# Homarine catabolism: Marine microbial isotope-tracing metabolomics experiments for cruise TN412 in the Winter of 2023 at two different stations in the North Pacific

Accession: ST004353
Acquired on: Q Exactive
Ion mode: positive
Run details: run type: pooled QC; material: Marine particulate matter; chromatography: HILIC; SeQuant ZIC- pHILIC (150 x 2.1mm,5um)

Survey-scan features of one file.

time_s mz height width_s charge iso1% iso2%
467 223.097 3.7e4 30 - - -
467 193.002 3.2e4 23 - - -
467 181.122 2.7e4 12 - - -
468 97.992 6.6e4 18 - - -
469 112.087 9.0e4 5 - - -
469 108.081 3.7e4 33 - - -
469 105.045 3.4e4 8 - - -
469 492.324 2.6e4 32 - - -
470 130.050 3.7e4 12 - - -
470 167.107 3.0e4 17 - - -
470 182.118 2.8e4 17 - - -
470 340.348 2.8e4 11 - - -
470 163.108 2.4e4 7 - - -
471 189.123 7.0e4 17 - - -
472 506.040 3.0e4 11 - - -
472 129.957 3.0e4 10 - - -
472 239.149 2.5e4 8 - - -
473 357.990 3.8e4 15 - - -
473 226.108 2.8e4 6 - - -
473 424.024 2.4e4 16 - - -
474 64.017 1.5e5 62 - - -
474 114.055 3.0e4 29 - - -
475 213.123 3.2e4 48 - - -
475 167.154 2.9e4 20 - - -
475 212.936 2.9e4 20 - - -
475 125.090 2.4e4 6 - - -
476 102.128 5.0e4 27 - - -
476 114.128 4.4e4 10 - - -
476 105.044 3.6e4 6 - - -
476 77.039 2.9e4 27 - - -
477 256.059 1.1e5 105 - - -
477 93.022 8.5e4 115 - - -
477 198.185 4.8e4 17 - - -
477 228.232 3.7e4 47 - - -
477 192.123 3.7e4 13 - - -
477 216.095 3.1e4 28 - - -
477 399.109 4.6e4 60 - - -
478 131.118 3.5e4 7 - - -
478 172.097 3.4e4 61 - - -
478 257.151 2.6e4 13 - - -
479 180.052 5.5e4 14 - - -
479 334.944 5.3e4 66 - - -
479 402.882 3.7e4 12 - - -
480 234.185 4.6e4 50 - - -
480 117.992 4.5e4 11 - - -
480 87.056 2.7e4 10 - - -
481 118.420 6.0e4 5 - - -
481 112.421 4.4e4 5 - - -
482 140.068 5.5e4 14 - - -
482 402.016 5.1e4 69 - - -
482 215.088 3.4e4 7 - - -
483 121.090 6.1e4 14 - - -
483 116.071 4.9e4 13 - - -
483 139.050 4.7e4 35 - - -
484 123.103 1.4e5 13 - - -
484 102.055 4.9e4 15 - - -
484 108.081 3.1e4 28 - - -
484 171.138 2.9e4 10 - - -
485 141.066 2.1e5 12 - - -
485 176.139 1.5e5 11 - - -
485 99.056 1.2e5 45 - - -
485 362.023 1.1e5 118 - - -
485 122.094 9.1e4 14 - - -
485 122.100 5.5e4 11 - - -
485 152.047 5.5e4 94 - - -
485 329.280 5.0e4 50 - - -
485 383.400 4.4e4 41 - - -
486 183.077 1.1e5 16 - - -
486 82.053 2.8e4 5 - - -
487 242.150 1.6e5 16 - - -
487 340.041 5.5e4 11 - - -
487 205.127 3.8e4 16 - - -
487 227.176 3.2e4 43 - - -
487 120.093 2.1e5 13 - - -
487 113.110 1.5e5 177 - - -
487 120.087 1.0e5 13 - - -
487 222.134 6.8e4 19 - - -
487 118.181 5.2e4 14 - - -
487 242.223 4.4e4 9 - - -
487 104.037 3.8e4 7 - - -
487 89.060 2.9e4 11 - - -
488 133.072 9.4e4 5 - - -
488 117.754 7.5e4 13 - - -
488 118.421 7.5e4 10 - - -
488 60.045 6.4e4 62 - - -
488 380.901 3.9e4 6 - - -
488 354.099 3.7e4 40 - - -
489 107.967 3.7e4 5 - - -
490 86.097 1.9e5 19 - - -
490 165.114 4.3e4 37 - - -
490 319.895 2.8e4 52 - - -
491 177.055 6.3e4 44 - - -
492 171.138 2.7e4 12 - - -
493 152.057 9.4e4 16 - - -
493 268.104 5.3e4 16 - - -
493 167.154 3.3e4 11 - - -
493 203.139 2.8e4 7 - - -
493 93.045 2.8e4 30 - - -
493 193.002 2.7e4 26 - - -
494 199.169 3.4e4 52 - - -
494 112.200 2.7e4 48 - - -
495 178.107 5.2e4 37 - - -
495 123.056 3.3e4 54 - - -
495 340.348 2.9e4 5 - - -
496 166.107 6.4e4 15 - - -
496 112.421 4.2e4 14 - - -
497 128.082 3.2e4 24 - - -
497 84.081 2.9e4 20 - - -
497 239.148 2.6e4 8 - - -
497 187.042 2.5e4 4 - - -
498 195.123 3.8e4 78 - - -
498 193.021 3.2e4 17 - - -
498 343.296 3.2e4 10 - - -
498 178.986 2.6e4 24 - - -
498 87.056 3.5e4 26 - - -
498 130.958 2.4e4 11 - - -
499 105.045 3.5e4 6 - - -
499 82.053 3.0e4 24 - - -
499 178.072 2.6e4 14 - - -
500 186.039 2.0e5 16 - - -
500 133.032 6.6e4 16 - - -
500 139.988 3.8e4 38 - - -
500 356.191 3.4e4 11 - - -
500 268.893 2.4e4 15 - - -
500 188.128 2.4e4 14 - - -
501 150.058 2.0e5 17 1 9 -
503 100.076 1.6e5 216 - - -
503 269.088 4.6e4 10 - - -
503 84.045 3.9e4 34 - - -
503 208.021 2.7e4 12 - - -
503 174.014 2.7e4 11 - - -
503 102.055 2.6e4 14 - - -
503 231.134 2.5e4 8 - - -
503 129.066 2.4e4 18 - - -
504 173.129 1.9e5 23 - - -
504 216.096 3.6e4 28 - - -
504 215.088 3.0e4 27 - - -
505 160.097 2.2e5 15 1 11 -
505 130.050 2.1e5 13 - - -
505 99.056 8.9e4 47 - - -
505 176.092 4.8e4 19 - - -
505 526.883 2.6e4 16 - - -
505 187.144 2.4e4 6 - - -
506 137.046 2.2e5 14 - - -
506 195.996 9.1e4 13 - - -
506 270.148 2.8e4 6 - - -
506 257.267 2.4e4 26 - - -
507 233.112 3.4e4 24 - - -
507 117.066 2.4e4 26 - - -
507 170.129 2.4e4 18 - - -
508 291.070 1.4e5 14 1 20 -
508 161.092 4.3e4 41 - - -
508 128.071 4.2e4 25 - - -
508 230.140 3.0e4 26 - - -
508 138.043 3.0e4 13 - - -
509 93.022 8.3e4 80 - - -
509 164.067 3.2e4 18 - - -
509 156.991 2.7e4 28 - - -
510 166.050 4.3e4 65 - - -
510 111.044 2.6e4 28 - - -
510 152.071 4.3e4 17 - - -
510 105.045 3.8e4 22 - - -
510 351.033 2.6e4 15 - - -
511 123.021 5.8e4 11 - - -
511 216.066 2.9e4 8 - - -
511 163.013 2.6e4 11 - - -
511 189.123 2.4e4 26 - - -
511 160.108 2.4e4 12 - - -
512 122.097 3.3e4 18 - - -
512 91.051 2.9e4 29 - - -
512 467.147 2.5e4 11 - - -
512 282.030 2.4e4 16 - - -
513 113.000 5.7e4 11 - - -
514 60.045 6.6e4 18 - - -
514 184.995 4.9e4 9 - - -
514 111.067 4.6e4 106 - - -
514 101.071 4.2e4 61 - - -
514 201.025 4.1e4 12 - - -
514 166.086 3.9e4 16 - - -
514 317.997 2.8e4 28 - - -
514 340.348 2.7e4 18 - - -
514 154.086 2.6e4 42 - - -
515 148.039 3.0e4 26 - - -
516 146.081 4.4e4 29 - - -
516 225.079 3.7e4 14 - - -
516 484.898 3.1e4 17 - - -
516 120.066 3.0e4 45 - - -
516 112.025 2.4e4 91 - - -
516 98.061 2.3e4 26 - - -
517 141.066 3.9e4 33 - - -
517 384.359 2.4e4 16 - - -
517 140.034 2.4e4 7 - - -
518 193.095 7.7e4 91 - - -
518 139.123 4.4e4 7 - - -
518 109.102 2.8e4 51 - - -
518 60.058 2.8e4 17 - - -
518 95.019 2.7e4 42 - - -
519 347.145 1.4e5 16 - - -
519 235.081 1.2e5 114 - - -
519 205.097 7.2e4 12 - - -
